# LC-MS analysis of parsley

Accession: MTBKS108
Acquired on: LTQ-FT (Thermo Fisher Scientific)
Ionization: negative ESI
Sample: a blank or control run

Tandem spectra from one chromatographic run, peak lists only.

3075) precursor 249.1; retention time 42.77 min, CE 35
(136.9 70)
(173.1 37)
(187.1 87)
(191.1 36)
(213.0 22)
(231.2 999)

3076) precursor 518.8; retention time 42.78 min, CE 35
(288.2 756)
(403.1 492)
(419.4 999)
(443.0 683)
(462.0 448)
(472.8 978)
(474.3 378)
(488.5 639)
(494.2 300)
(501.0 983)
(503.8 857)
(504.9 167)

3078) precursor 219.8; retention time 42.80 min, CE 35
(201.0 999)
(201.9 369)
(220.0 28)

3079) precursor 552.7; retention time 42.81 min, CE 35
(260.9 83)
(271.0 292)
(335.3 181)
(463.0 349)
(467.7 194)
(468.8 267)
(477.0 280)
(484.7 402)
(504.3 877)
(506.6 741)
(534.3 539)
(537.8 146)
(542.8 210)
(544.3 999)

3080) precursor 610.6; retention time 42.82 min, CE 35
(242.0 99)
(302.5 103)
(451.2 289)
(490.1 81)
(516.7 84)
(521.2 329)
(526.7 281)
(541.6 192)
(564.0 264)
(592.2 999)
(593.1 326)
(594.9 193)
(600.9 480)
(610.6 318)

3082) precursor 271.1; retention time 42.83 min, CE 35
(209.3 27)
(225.1 999)
(227.2 49)
(227.9 30)
(229.0 22)
(233.0 25)
(253.1 199)

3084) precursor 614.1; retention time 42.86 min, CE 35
(441.3 151)
(455.9 221)
(530.2 454)
(545.7 354)
(546.9 288)
(552.7 271)
(567.9 242)
(569.2 628)
(574.9 362)
(586.9 534)
(590.6 734)
(591.6 824)
(595.9 575)
(597.0 999)

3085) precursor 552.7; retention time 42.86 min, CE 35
(365.0 304)
(457.5 480)
(485.0 410)
(506.2 421)
(511.1 453)
(515.2 295)
(516.9 479)
(522.9 247)
(533.9 235)
(534.5 248)
(535.4 999)
(536.0 935)
(545.0 796)
(552.8 647)

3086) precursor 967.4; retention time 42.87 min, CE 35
(645.2 239)
(781.2 335)
(806.4 202)
(807.2 480)
(897.3 548)
(901.8 999)
(920.7 116)
(923.6 81)
(941.2 94)
(945.3 87)
(948.8 212)
(949.5 530)
(967.7 145)

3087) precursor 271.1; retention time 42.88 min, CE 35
(187.4 30)
(225.1 999)
(227.0 50)
(253.0 237)
(255.1 22)

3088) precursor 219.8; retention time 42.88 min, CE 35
(175.1 82)
(176.0 41)
(183.8 20)
(201.1 999)
(202.0 593)
(203.1 50)
(219.9 50)

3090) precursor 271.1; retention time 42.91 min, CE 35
(225.1 999)
(226.6 30)
(227.2 43)
(228.1 26)
(253.0 195)
